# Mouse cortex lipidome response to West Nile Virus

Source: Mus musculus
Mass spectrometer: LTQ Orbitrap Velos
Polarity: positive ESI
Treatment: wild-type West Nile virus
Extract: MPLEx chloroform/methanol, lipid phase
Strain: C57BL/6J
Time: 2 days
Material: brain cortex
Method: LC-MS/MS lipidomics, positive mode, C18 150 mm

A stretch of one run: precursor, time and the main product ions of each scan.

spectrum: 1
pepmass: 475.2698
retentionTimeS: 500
moz: [303.2665, 321.1377, 389.9354, 393.2110, 415.3208, 417.2082, 421.9903, 430.4377, 457.2265, 458.2672]
intensity: [17, 32, 16, 19, 30, 17, 19, 26, 100, 64]

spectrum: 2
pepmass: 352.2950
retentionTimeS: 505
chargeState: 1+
moz: [93.9008, 96.8924, 121.0888, 128.9529, 130.0856, 159.0654, 267.0818, 270.2428, 282.1597, 334.1798]
intensity: [28, 25, 35, 84, 33, 54, 28, 52, 100, 34]

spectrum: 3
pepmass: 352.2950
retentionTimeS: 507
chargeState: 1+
moz: [182.0656, 194.1115, 238.0144, 275.1374, 289.2653, 294.2427, 307.2271, 324.2238, 334.2551, 335.2209]
intensity: [9, 10, 9, 15, 9, 13, 29, 15, 100, 39]

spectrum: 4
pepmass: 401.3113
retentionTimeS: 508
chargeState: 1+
moz: [195.0968, 236.0929, 268.2069, 328.0329, 341.2204, 343.2787, 356.2008, 365.2929, 383.3243, 384.3033]
intensity: [19, 36, 7, 16, 9, 10, 10, 29, 100, 13]

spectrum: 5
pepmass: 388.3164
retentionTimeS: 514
moz: [128.9530, 175.0150, 176.0181, 231.0766, 232.0804, 275.0685, 276.0707, 331.1290, 332.1328, 352.2434]
intensity: [6, 18, 9, 5, 6, 7, 9, 28, 100, 5]

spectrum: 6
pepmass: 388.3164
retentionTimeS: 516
moz: [163.0862, 278.3000, 296.2649, 325.1766, 331.0837, 332.1341, 343.1517, 352.2587, 370.1945, 371.2534]
intensity: [10, 43, 24, 10, 27, 88, 100, 7, 9, 8]

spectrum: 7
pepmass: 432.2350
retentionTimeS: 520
moz: [98.9841, 208.9529, 331.1297, 387.1922, 432.2390]
intensity: [15, 3, 80, 100, 10]

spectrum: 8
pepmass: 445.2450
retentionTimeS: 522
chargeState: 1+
moz: [309.1988, 341.1058, 360.0957, 360.8684, 385.4708, 403.0587, 413.2753, 427.2132, 429.0898, 436.7424]
intensity: [8, 12, 13, 9, 12, 11, 24, 84, 100, 13]

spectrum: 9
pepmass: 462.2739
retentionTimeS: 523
moz: [399.2610, 416.2276, 417.1850, 444.5296, 445.1891]
intensity: [4, 17, 100, 6, 13]

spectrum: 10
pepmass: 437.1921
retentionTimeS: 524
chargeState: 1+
moz: [98.9840, 100.9666, 100.9887, 106.8668, 128.9533, 141.8400, 303.1187, 376.7535, 401.0850, 437.1924]
intensity: [40, 2, 2, 2, 5, 1, 4, 2, 1, 100]

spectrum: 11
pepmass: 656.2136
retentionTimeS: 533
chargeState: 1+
moz: [214.9572, 371.3469, 470.3790, 471.3978, 571.2242, 596.2466, 611.3966, 637.4984, 638.4733, 639.3479]
intensity: [26, 27, 33, 31, 82, 40, 66, 27, 100, 44]

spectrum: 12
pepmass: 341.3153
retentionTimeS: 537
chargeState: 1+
moz: [137.1024, 211.0752, 258.1406, 265.1902, 267.2747, 297.9800, 299.0418, 309.2209, 323.2774, 324.1711]
intensity: [21, 8, 9, 8, 14, 9, 10, 16, 100, 47]

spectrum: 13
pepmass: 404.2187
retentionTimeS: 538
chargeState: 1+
moz: [128.9529, 140.0264, 170.0956, 199.1808, 206.0725, 265.2268, 321.1718, 370.1898, 386.1418, 387.2193]
intensity: [11, 5, 12, 5, 25, 9, 100, 10, 11, 61]

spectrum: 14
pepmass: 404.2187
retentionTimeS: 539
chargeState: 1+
moz: [199.2048, 306.9038, 318.9820, 321.2441, 334.2041, 341.1496, 358.6809, 359.6788, 386.1107, 387.2764]
intensity: [13, 14, 18, 43, 11, 72, 19, 19, 33, 100]

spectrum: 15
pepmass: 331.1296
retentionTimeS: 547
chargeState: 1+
moz: [101.1153, 174.9510, 181.0316, 227.0826, 231.1152, 252.9665, 254.8386, 275.0372, 286.0006, 313.3255]
intensity: [3, 58, 9, 13, 38, 11, 3, 100, 6, 7]

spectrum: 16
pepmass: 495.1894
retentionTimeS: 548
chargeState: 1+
moz: [127.0152, 179.0462, 181.0255, 195.0411, 283.1085, 313.1192, 329.1148, 369.1815, 439.1267, 495.1897]
intensity: [10, 13, 33, 16, 16, 53, 7, 95, 100, 71]

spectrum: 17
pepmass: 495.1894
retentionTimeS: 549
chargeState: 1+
moz: [369.1301, 385.2862, 439.1609, 440.2088, 450.7709, 477.3512]
intensity: [15, 2, 100, 3, 2, 3]

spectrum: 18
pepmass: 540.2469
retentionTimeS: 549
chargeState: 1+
moz: [127.0151, 179.0463, 181.0255, 195.0411, 227.0461, 283.1087, 313.1193, 369.1815, 439.1268, 495.1899]
intensity: [13, 11, 38, 22, 8, 20, 56, 93, 100, 68]

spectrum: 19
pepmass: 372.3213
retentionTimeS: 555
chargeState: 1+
moz: [129.0234, 146.9886, 242.1216, 259.1509, 260.2226, 309.1797, 327.0765, 354.1744, 355.2274, 356.1178]
intensity: [21, 22, 26, 58, 60, 23, 100, 25, 31, 57]

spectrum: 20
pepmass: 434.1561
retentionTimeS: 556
moz: [216.1725, 245.0220, 279.0359, 280.1414, 320.9263, 321.9722, 336.2917, 377.1026, 378.0876, 389.1462]
intensity: [10, 11, 10, 28, 25, 32, 9, 26, 100, 49]

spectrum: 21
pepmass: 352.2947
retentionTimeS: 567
moz: [95.9439, 128.9528, 165.1121, 189.1969, 194.1149, 195.1224, 224.1235, 243.2470, 270.2439, 334.6568]
intensity: [17, 57, 100, 18, 41, 30, 30, 18, 33, 19]

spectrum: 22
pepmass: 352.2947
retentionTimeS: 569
moz: [194.0812, 194.9653, 275.1974, 282.1490, 289.2010, 292.2336, 294.0799, 307.2322, 334.2485, 335.3361]
intensity: [40, 23, 18, 22, 17, 17, 31, 47, 100, 37]

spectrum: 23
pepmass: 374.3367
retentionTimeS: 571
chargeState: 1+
moz: [121.8460, 128.9538, 255.2306, 257.8006, 262.7368, 316.9074, 374.3404]
intensity: [7, 9, 23, 7, 6, 7, 100]

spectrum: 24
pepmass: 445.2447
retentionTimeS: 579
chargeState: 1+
moz: [139.1091, 265.2586, 309.9034, 347.0772, 360.2809, 385.2058, 395.3228, 400.2566, 427.3578, 429.1350]
intensity: [5, 5, 4, 8, 40, 4, 6, 12, 20, 100]

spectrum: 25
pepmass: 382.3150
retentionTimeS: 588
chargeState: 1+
moz: [103.0343, 175.0635, 319.2023, 324.0120, 337.1640, 347.2552, 350.3831, 364.2752, 365.3492, 382.3169]
intensity: [100, 65, 6, 3, 26, 3, 4, 17, 6, 10]

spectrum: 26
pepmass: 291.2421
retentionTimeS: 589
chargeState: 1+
moz: [208.1722, 217.1867, 228.1793, 229.2821, 231.1493, 235.1654, 249.2210, 256.1295, 273.1414, 274.2099]
intensity: [14, 31, 14, 17, 29, 38, 14, 15, 91, 100]

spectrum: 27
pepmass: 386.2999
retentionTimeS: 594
moz: [185.1150, 199.1354, 224.1193, 323.0992, 341.1598, 368.2815, 369.2145]
intensity: [5, 6, 2, 5, 100, 18, 13]

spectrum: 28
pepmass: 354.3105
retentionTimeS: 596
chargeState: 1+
moz: [103.0135, 175.0254, 309.1034, 336.3252, 337.2239]
intensity: [100, 89, 4, 6, 60]

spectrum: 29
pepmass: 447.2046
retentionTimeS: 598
moz: [141.1017, 289.2053, 297.1585, 307.0523, 335.0763, 353.1709, 391.1290, 391.8513, 429.2895, 430.3791]
intensity: [3, 4, 3, 3, 4, 59, 100, 2, 7, 10]

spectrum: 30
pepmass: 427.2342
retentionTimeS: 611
moz: [111.0475, 128.9688, 269.1269, 287.1447, 409.2213]
intensity: [3, 13, 100, 22, 5]

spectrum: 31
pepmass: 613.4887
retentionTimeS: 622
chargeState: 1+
moz: [124.9370, 128.9526, 191.0429, 318.2277, 356.0694, 357.0657, 358.0656, 509.2050, 527.2122, 577.4597]
intensity: [9, 6, 6, 13, 9, 11, 10, 17, 100, 10]

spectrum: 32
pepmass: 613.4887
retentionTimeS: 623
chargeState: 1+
moz: [318.0676, 355.1909, 356.0057, 357.0395, 358.0432, 527.2422, 553.1895, 577.4816, 595.2968, 596.2180]
intensity: [7, 14, 29, 32, 32, 100, 8, 8, 36, 18]

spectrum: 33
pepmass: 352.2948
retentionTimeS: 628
moz: [133.1354, 159.0649, 170.0107, 184.0242, 198.0427, 210.0427, 212.0560, 238.7336, 265.1076, 342.2237]
intensity: [66, 97, 80, 58, 100, 62, 76, 54, 92, 57]

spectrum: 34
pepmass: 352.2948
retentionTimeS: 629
moz: [195.1443, 210.1730, 224.2112, 254.1392, 275.1243, 282.1400, 289.2928, 316.2711, 334.2656, 335.3607]
intensity: [37, 26, 22, 23, 26, 41, 32, 32, 100, 88]

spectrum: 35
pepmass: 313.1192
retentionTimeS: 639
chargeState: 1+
moz: [83.0948, 91.0339, 157.1721, 183.0999, 205.0043, 239.1271, 257.1508, 295.2050, 296.2546, 313.1180]
intensity: [17, 22, 31, 16, 100, 16, 63, 81, 25, 42]

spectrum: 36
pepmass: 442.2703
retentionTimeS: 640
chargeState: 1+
moz: [277.1758, 284.1628, 299.2263, 342.4025, 357.0081, 379.3214, 384.3007, 397.2965, 424.4102, 425.3554]
intensity: [23, 24, 20, 24, 34, 44, 24, 97, 100, 45]

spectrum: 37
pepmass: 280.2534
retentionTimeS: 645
moz: [164.1152, 170.1825, 178.2143, 179.2087, 224.2169, 243.2462, 244.2834, 245.1783, 262.1808, 263.2193]
intensity: [2, 3, 3, 3, 2, 3, 3, 37, 10, 100]

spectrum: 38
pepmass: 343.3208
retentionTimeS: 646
moz: [243.0802, 273.0202, 279.2120, 280.3129, 287.1434, 295.2350, 296.2030, 298.0546, 325.3077, 326.2570]
intensity: [27, 8, 11, 42, 13, 18, 5, 19, 100, 30]

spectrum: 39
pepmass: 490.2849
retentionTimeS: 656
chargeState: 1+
moz: [195.0415, 373.2675, 427.3922, 445.2315, 454.2929, 455.2372, 458.2799, 471.3346, 472.4431, 473.2974]
intensity: [37, 27, 25, 33, 30, 13, 15, 26, 100, 51]

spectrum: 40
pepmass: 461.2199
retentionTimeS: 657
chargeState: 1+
moz: [164.8642, 303.0422, 318.2215, 353.1897, 363.2820, 389.1990, 405.0997, 416.3143, 443.2474, 444.3466]
intensity: [5, 6, 6, 75, 5, 4, 100, 11, 10, 21]

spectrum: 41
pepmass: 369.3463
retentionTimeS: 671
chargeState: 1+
moz: [227.0611, 278.2433, 280.3005, 281.0970, 306.2227, 309.1173, 313.1839, 324.2157, 327.0043, 351.3003]
intensity: [21, 17, 54, 20, 13, 13, 100, 57, 98, 73]

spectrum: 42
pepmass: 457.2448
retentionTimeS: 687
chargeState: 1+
moz: [156.0183, 157.1121, 299.1241, 320.2904, 372.1674, 397.3138, 411.4537, 412.2744, 439.3907, 457.2450]
intensity: [31, 15, 15, 23, 41, 18, 16, 50, 64, 100]

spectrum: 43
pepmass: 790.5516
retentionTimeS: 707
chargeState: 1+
moz: [175.0898, 233.1060, 291.1367, 523.5040, 605.5289, 649.6295, 686.3998, 745.7286, 772.3806, 773.6082]
intensity: [6, 15, 9, 4, 100, 7, 4, 4, 6, 81]

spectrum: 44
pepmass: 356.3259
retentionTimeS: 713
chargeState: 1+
moz: [133.0943, 171.1149, 194.0818, 256.0650, 311.1904, 312.9601, 318.1558, 327.0287, 338.2446, 339.1482]
intensity: [6, 8, 11, 6, 100, 6, 12, 6, 26, 31]

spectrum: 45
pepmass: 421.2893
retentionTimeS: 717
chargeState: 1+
moz: [109.0656, 125.0209, 134.9794, 155.0003, 172.0573, 188.1481, 276.0115, 305.2043, 376.0886, 403.3558]
intensity: [6, 9, 19, 37, 100, 31, 85, 6, 99, 8]

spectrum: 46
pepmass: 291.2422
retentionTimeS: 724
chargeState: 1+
moz: [151.1375, 161.0918, 175.0179, 179.0910, 207.1458, 221.2039, 245.1932, 256.1750, 273.1585, 274.1842]
intensity: [6, 5, 4, 7, 7, 5, 6, 5, 34, 100]

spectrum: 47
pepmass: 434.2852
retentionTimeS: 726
moz: [98.9841, 119.0855, 128.9527, 148.0034, 171.1496, 208.9528, 210.9493, 212.9459, 322.9150, 417.3522]
intensity: [100, 3, 4, 9, 3, 9, 21, 3, 2, 3]

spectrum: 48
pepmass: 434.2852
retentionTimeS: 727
moz: [320.0769, 320.9760, 321.9169, 322.9112, 323.8574, 324.9315, 378.2017, 389.3002, 416.1804, 417.3415]
intensity: [16, 44, 41, 100, 45, 19, 23, 17, 23, 53]

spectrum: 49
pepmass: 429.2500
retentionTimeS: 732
moz: [98.9841, 149.0448, 208.9525, 318.9211, 341.0172, 359.0276]
intensity: [100, 7, 47, 7, 9, 17]

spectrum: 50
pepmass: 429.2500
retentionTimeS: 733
moz: [208.9530, 318.8607, 340.9587, 411.3117]
intensity: [11, 100, 12, 5]

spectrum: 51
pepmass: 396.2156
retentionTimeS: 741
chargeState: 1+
moz: [128.9536, 133.0281, 193.0643, 221.0955, 231.0795, 233.0593, 233.0959, 249.0905, 259.0749, 277.0853]
intensity: [3, 4, 49, 4, 3, 9, 3, 5, 10, 100]

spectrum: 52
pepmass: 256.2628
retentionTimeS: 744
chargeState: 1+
moz: [139.0432, 155.1305, 167.1494, 186.1597, 196.2132, 221.1316, 224.8154, 237.0287, 238.2314, 239.2035]
intensity: [25, 37, 25, 30, 48, 61, 29, 20, 100, 88]

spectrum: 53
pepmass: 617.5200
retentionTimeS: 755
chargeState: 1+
moz: [320.2697, 485.2344, 520.3777, 557.2518, 559.3079, 572.5134, 573.1752, 581.5234, 599.5155, 600.4510]
intensity: [100, 7, 6, 7, 7, 12, 6, 32, 52, 76]

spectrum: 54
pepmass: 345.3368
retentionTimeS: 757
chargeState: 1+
moz: [172.1603, 280.3123, 281.2163, 282.1714, 327.3145]
intensity: [4, 12, 29, 100, 7]

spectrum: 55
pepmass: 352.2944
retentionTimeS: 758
moz: [95.0864, 193.0640, 194.0675, 232.0814, 234.0611, 260.0787, 270.2408, 277.0832, 278.0888, 282.1592]
intensity: [7, 38, 68, 7, 13, 17, 9, 20, 100, 17]

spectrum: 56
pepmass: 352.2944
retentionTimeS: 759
moz: [263.3037, 275.0175, 277.2034, 278.0858, 282.1317, 289.0001, 294.3523, 296.0530, 316.2188, 335.2403]
intensity: [5, 8, 10, 100, 9, 14, 5, 9, 9, 36]

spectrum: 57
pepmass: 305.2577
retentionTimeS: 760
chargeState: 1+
moz: [235.1255, 242.0966, 245.1508, 257.1472, 259.2427, 269.1991, 270.2918, 273.2342, 287.2010, 288.1531]
intensity: [23, 11, 19, 10, 19, 14, 11, 10, 99, 100]

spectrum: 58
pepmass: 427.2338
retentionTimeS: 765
moz: [110.9859, 128.9229, 269.1261, 287.1351, 342.2137, 381.2915, 391.1610, 409.1894]
intensity: [5, 20, 100, 27, 32, 2, 2, 6]

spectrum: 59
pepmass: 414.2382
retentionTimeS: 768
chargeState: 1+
moz: [269.2057, 270.1942, 313.2014, 336.2007, 351.3753, 352.2090, 354.1991, 369.3048, 396.2011, 412.2732]
intensity: [9, 8, 10, 57, 17, 40, 46, 61, 100, 13]

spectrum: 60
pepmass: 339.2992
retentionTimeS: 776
moz: [107.0834, 265.2311, 280.3447, 304.1570, 307.2599]
intensity: [49, 100, 55, 42, 47]

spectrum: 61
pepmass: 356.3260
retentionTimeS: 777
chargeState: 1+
moz: [179.1967, 180.2254, 197.1437, 286.0301, 293.1728, 298.0771, 311.2420, 312.2814, 338.3190, 339.2453]
intensity: [20, 29, 17, 21, 35, 20, 92, 29, 100, 37]

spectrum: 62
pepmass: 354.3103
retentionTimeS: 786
moz: [102.9970, 169.8831, 175.1370, 225.1175, 267.0862, 284.1276, 310.3691, 318.2961, 336.2805, 337.2694]
intensity: [89, 15, 39, 17, 78, 17, 16, 79, 100, 57]

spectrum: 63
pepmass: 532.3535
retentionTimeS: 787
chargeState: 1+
moz: [319.1089, 375.1713, 431.2339, 487.2965, 532.3541]
intensity: [4, 100, 82, 30, 6]

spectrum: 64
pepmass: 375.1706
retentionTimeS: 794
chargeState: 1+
moz: [263.0463, 319.1089, 375.1713]
intensity: [49, 100, 55]

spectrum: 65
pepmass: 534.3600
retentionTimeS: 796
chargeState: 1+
moz: [375.1710, 376.1746, 377.1772, 431.2295, 432.2373, 433.2405, 488.2976, 489.3032, 534.3586]
intensity: [16, 77, 96, 6, 48, 100, 7, 42, 9]

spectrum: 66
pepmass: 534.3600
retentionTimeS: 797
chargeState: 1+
moz: [432.2578, 433.2132, 488.3544, 489.2776]
intensity: [9, 18, 18, 100]

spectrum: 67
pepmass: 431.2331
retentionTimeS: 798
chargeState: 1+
moz: [208.9768, 318.8894, 320.8422, 375.1463]
intensity: [5, 22, 42, 100]

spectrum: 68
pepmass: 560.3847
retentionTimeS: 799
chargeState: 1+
moz: [277.1265, 363.1505, 424.9350, 427.3607, 501.2542, 515.5765, 516.4319, 525.4463, 543.3019, 545.2556]
intensity: [15, 6, 11, 6, 14, 47, 100, 12, 30, 13]

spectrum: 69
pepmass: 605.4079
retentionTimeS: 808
moz: [265.2583, 267.3236, 321.3009, 523.3000, 546.3756, 547.4260, 548.1882, 560.4420, 562.3461, 587.3088]
intensity: [7, 4, 2, 3, 16, 100, 2, 8, 4, 9]

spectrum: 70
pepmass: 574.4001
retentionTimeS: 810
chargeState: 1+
moz: [297.2806, 389.2531, 431.3447, 476.1629, 487.3036, 487.9405, 516.3372, 529.3696, 556.2831, 557.2786]
intensity: [16, 100, 17, 19, 90, 16, 73, 94, 66, 48]

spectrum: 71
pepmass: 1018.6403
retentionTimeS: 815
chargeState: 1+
moz: [531.3568, 532.3403, 729.3137, 931.5299, 933.3761, 934.3531, 960.8862, 989.6346, 1000.7645, 1018.6349]
intensity: [100, 96, 8, 19, 17, 18, 10, 9, 19, 9]

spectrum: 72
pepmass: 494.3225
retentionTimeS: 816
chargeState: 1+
moz: [184.0665, 408.8820, 438.4489, 449.6885, 476.3981, 477.4621]
intensity: [100, 5, 4, 5, 93, 3]

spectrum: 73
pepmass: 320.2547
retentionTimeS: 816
moz: [263.0465, 264.0497, 320.2545]
intensity: [19, 65, 100]

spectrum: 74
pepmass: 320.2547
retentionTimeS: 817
moz: [262.9836, 264.0322, 302.1721, 320.2533]
intensity: [27, 100, 7, 82]

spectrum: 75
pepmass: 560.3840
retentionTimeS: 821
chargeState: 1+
moz: [233.0263, 417.7086, 431.4624, 471.1623, 487.4330, 500.4947, 515.3121, 541.4479, 542.7887, 543.4766]
intensity: [10, 10, 10, 14, 23, 18, 100, 15, 20, 15]

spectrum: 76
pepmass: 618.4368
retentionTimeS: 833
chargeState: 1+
moz: [131.0553, 291.2375, 317.3105, 438.1580, 447.2971, 533.3125, 555.2959, 559.3336, 573.4245, 600.3339]
intensity: [6, 12, 6, 8, 6, 13, 8, 9, 100, 22]

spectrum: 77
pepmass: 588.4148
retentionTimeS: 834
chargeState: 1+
moz: [504.2798, 507.2672, 525.4841, 529.3823, 531.2421, 543.2930, 549.2029, 553.0955, 570.3111, 571.3243]
intensity: [22, 16, 25, 11, 100, 34, 15, 35, 54, 81]

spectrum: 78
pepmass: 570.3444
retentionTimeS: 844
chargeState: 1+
moz: [104.1069, 184.0729, 185.0766, 186.0773]
intensity: [5, 100, 34, 19]

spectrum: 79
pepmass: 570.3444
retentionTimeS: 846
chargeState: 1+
moz: [184.0280, 185.0222, 186.0027, 385.2483, 525.5356, 550.4717, 551.4031, 552.3631, 553.3607]
intensity: [76, 25, 14, 15, 2, 4, 46, 100, 5]

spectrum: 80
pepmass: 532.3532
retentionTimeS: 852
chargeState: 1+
moz: [319.1112, 320.1141, 375.1708, 376.1741, 431.2341, 432.2368, 487.2970, 488.2997]
intensity: [2, 3, 47, 100, 21, 88, 3, 35]

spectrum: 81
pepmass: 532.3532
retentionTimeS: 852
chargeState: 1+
moz: [431.2434, 432.2570, 487.3379, 488.3028]
intensity: [6, 20, 12, 100]

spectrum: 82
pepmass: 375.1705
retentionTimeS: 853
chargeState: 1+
moz: [263.0463, 319.1088, 375.1712]
intensity: [47, 100, 54]

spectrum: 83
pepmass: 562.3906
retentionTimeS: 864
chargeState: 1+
moz: [362.2784, 388.2166, 464.4100, 487.3747, 499.3879, 502.4504, 517.3785, 543.7661, 544.5526, 545.2656]
intensity: [64, 24, 40, 42, 100, 40, 26, 57, 37, 20]

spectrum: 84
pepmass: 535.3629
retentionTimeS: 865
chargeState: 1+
moz: [321.1140, 376.1732, 377.1768, 378.1794, 432.2376, 433.2397, 434.2422, 489.3013, 490.3050, 535.3609]
intensity: [5, 34, 97, 95, 9, 56, 100, 10, 49, 11]

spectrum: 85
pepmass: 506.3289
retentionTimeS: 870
moz: [146.9035, 203.1288, 223.0879, 383.2218, 408.1258, 415.4466, 420.8918, 432.2641, 485.0442, 489.3064]
intensity: [19, 12, 11, 100, 34, 15, 21, 25, 20, 51]

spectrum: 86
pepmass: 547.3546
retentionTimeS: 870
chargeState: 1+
moz: [104.1069, 133.0855, 184.0728, 185.0763, 186.0772, 187.0803, 207.9973, 291.2307, 292.2320, 375.1593]
intensity: [5, 4, 100, 49, 52, 10, 3, 2, 3, 4]

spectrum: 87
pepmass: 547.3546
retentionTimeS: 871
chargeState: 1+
moz: [184.0887, 185.0180, 185.9854, 187.0143, 487.3201, 488.3506, 491.1479, 505.2333, 529.2930, 530.3999]
intensity: [32, 16, 20, 5, 9, 6, 4, 6, 100, 53]

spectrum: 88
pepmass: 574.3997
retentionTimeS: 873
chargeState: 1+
moz: [291.2190, 335.3124, 389.3374, 403.3644, 469.4103, 487.2882, 511.4610, 529.3870, 556.3384, 565.1398]
intensity: [5, 5, 79, 12, 6, 16, 11, 100, 24, 4]

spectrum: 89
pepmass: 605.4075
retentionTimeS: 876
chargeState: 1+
moz: [265.2515, 531.4661, 544.2119, 545.3411, 546.5115, 547.4327, 549.4132, 560.3572, 587.3494, 588.3766]
intensity: [19, 6, 12, 8, 22, 100, 6, 6, 17, 10]

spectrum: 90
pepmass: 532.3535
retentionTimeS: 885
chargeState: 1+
moz: [319.1086, 375.1714, 431.2339, 487.2965, 532.3546]
intensity: [4, 100, 84, 31, 5]

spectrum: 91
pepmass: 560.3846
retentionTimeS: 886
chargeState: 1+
moz: [184.0087, 361.1451, 417.2826, 497.3359, 500.3400, 514.7258, 515.4330, 525.5707, 542.4838, 543.4134]
intensity: [24, 22, 20, 80, 35, 24, 64, 39, 100, 57]

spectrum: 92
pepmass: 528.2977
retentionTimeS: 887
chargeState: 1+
moz: [124.9892, 385.2268, 386.7523, 387.4188, 443.2685, 469.4583, 476.7159, 499.0439, 500.4364, 509.3065]
intensity: [12, 17, 58, 100, 18, 46, 21, 19, 25, 11]

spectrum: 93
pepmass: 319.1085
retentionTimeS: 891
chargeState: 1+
moz: [263.0462, 302.2475, 319.1090]
intensity: [100, 2, 35]

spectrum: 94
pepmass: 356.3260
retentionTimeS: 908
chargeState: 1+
moz: [165.1363, 256.1955, 258.3035, 266.9853, 320.3569, 338.2442, 339.4222]
intensity: [4, 9, 8, 13, 100, 30, 7]

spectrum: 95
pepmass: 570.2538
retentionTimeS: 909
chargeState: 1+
moz: [104.1069, 105.1101, 167.9794, 184.0731, 185.0766, 185.9900, 186.0775, 509.2034, 527.2137, 570.2558]
intensity: [29, 7, 39, 61, 15, 15, 5, 41, 15, 100]

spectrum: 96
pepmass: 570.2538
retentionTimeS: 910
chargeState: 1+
moz: [167.9572, 184.0086, 184.9857, 385.2242, 509.2165, 510.2208, 551.3110, 552.3213, 553.4535]
intensity: [3, 17, 4, 15, 100, 6, 91, 37, 5]

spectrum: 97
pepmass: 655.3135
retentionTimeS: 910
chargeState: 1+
moz: [181.0258, 227.0466, 283.1091, 313.1198, 369.1821, 487.1279, 543.1901, 570.2556, 599.2532, 655.3156]
intensity: [9, 3, 10, 27, 44, 12, 100, 11, 99, 31]

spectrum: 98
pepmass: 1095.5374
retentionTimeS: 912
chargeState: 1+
moz: [486.0246, 509.2458, 511.3780, 546.3395, 547.3898, 548.3827, 570.2992, 571.2803, 572.3854, 1034.4426]
intensity: [6, 5, 8, 12, 14, 10, 100, 8, 12, 60]

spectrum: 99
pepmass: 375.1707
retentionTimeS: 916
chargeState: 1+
moz: [263.0464, 319.1091, 375.1715]
intensity: [100, 87, 20]

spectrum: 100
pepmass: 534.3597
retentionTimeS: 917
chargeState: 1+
moz: [320.1126, 375.1704, 376.1741, 377.1772, 431.2336, 432.2368, 433.2402, 488.2954, 489.3025, 534.3604]
intensity: [4, 17, 70, 100, 5, 37, 94, 5, 40, 9]
